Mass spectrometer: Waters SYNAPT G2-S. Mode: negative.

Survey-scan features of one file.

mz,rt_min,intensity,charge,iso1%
223.101,7.46,4.7e2,-,-
238.931,7.46,4.7e2,-,-
297.135,7.46,4.6e2,-,-
661.324,7.46,4.5e2,-,-
247.135,7.46,4.5e2,-,-
501.321,7.47,3.3e3,1,26
239.090,7.47,1.6e3,1,24
539.321,7.47,1.2e3,-,-
375.064,7.47,5.4e2,-,-
405.191,7.47,4.0e2,-,-
221.082,7.47,3.8e2,-,-
301.060,7.47,3.8e2,-,-
456.899,7.47,3.3e2,-,-
313.119,7.49,3.6e3,1,29
661.358,7.49,2.7e3,-,-
397.259,7.49,2.2e3,-,-
335.101,7.49,1.5e3,-,-
564.257,7.49,7.9e2,-,-
636.251,7.49,7.4e2,-,-
293.139,7.49,6.7e2,-,-
298.943,7.49,5.1e2,-,-
511.069,7.49,4.8e2,-,-
952.522,7.49,3.5e2,-,-
280.128,7.49,3.4e2,-,-
353.113,7.51,2.5e3,-,-
614.206,7.51,1.5e3,-,-
78.959,7.51,1.0e3,-,-
443.082,7.51,9.4e2,-,-
494.256,7.51,5.0e2,-,-
443.051,7.51,4.8e2,-,-
163.034,7.51,4.5e2,-,-
167.108,7.51,4.2e2,-,-
588.257,7.51,4.1e2,-,-
592.223,7.51,3.7e2,-,-
375.096,7.51,3.7e2,-,-
213.013,7.51,3.6e2,-,-
485.291,7.54,2.1e3,1,44
556.331,7.54,1.8e3,-,-
221.119,7.54,9.0e2,-,-
227.129,7.54,7.4e2,-,-
127.113,7.54,5.5e2,-,-
205.123,7.54,4.0e2,-,-
257.071,7.54,3.9e2,-,-
399.185,7.54,3.5e2,-,-
393.227,7.55,9.8e2,-,-
569.268,7.55,8.0e2,-,-
503.296,7.55,7.4e2,-,-
391.212,7.55,6.0e2,-,-
149.061,7.57,2.6e3,-,-
217.048,7.57,2.3e3,-,-
594.282,7.57,6.4e2,-,-
381.191,7.57,5.0e2,-,-
346.196,7.57,4.8e2,-,-
615.209,7.57,4.7e2,-,-
461.125,7.57,4.6e2,-,-
239.129,7.57,4.3e2,-,-
267.115,7.59,2.8e3,-,-
588.328,7.59,8.8e2,-,-
345.170,7.59,5.5e2,-,-
926.507,7.59,5.3e2,-,-
179.067,7.59,3.6e2,-,-
829.480,7.59,3.6e2,-,-
288.619,7.60,3.1e3,2,34
397.220,7.60,2.1e3,-,-
502.293,7.60,9.9e2,-,-
250.049,7.60,7.2e2,-,-
363.181,7.60,4.3e2,-,-
479.297,7.60,3.9e2,-,-
555.293,7.62,1.7e3,-,-
568.330,7.62,1.7e3,-,-
209.118,7.62,1.1e3,1,16
489.319,7.62,1.0e3,-,-
307.078,7.62,3.6e2,-,-
277.107,7.62,3.5e2,-,-
291.198,7.64,9.4e2,-,-
620.290,7.64,3.7e2,-,-
548.261,7.64,3.7e2,-,-
515.299,7.66,3.1e3,1,29
503.267,7.66,2.5e3,1,36
605.224,7.66,2.4e3,1,28
403.248,7.66,1.8e3,-,-
1041.507,7.66,1.6e3,-,-
491.237,7.66,1.6e3,-,-
169.087,7.66,1.6e3,-,-
532.287,7.66,1.5e3,-,-
673.211,7.66,1.4e3,-,-
519.294,7.66,1.3e3,-,-
533.225,7.66,1.2e3,-,-
741.200,7.66,1.1e3,-,-
492.256,7.66,1.1e3,-,-
237.075,7.66,8.6e2,-,-
601.213,7.66,7.3e2,-,-
883.187,7.66,5.6e2,-,-
503.301,7.66,5.4e2,-,-
583.284,7.66,4.8e2,-,-
289.618,7.66,4.1e2,-,-
405.264,7.67,3.0e3,-,-
747.215,7.67,2.1e3,-,-
533.309,7.67,1.1e3,-,-
815.204,7.67,9.4e2,-,-
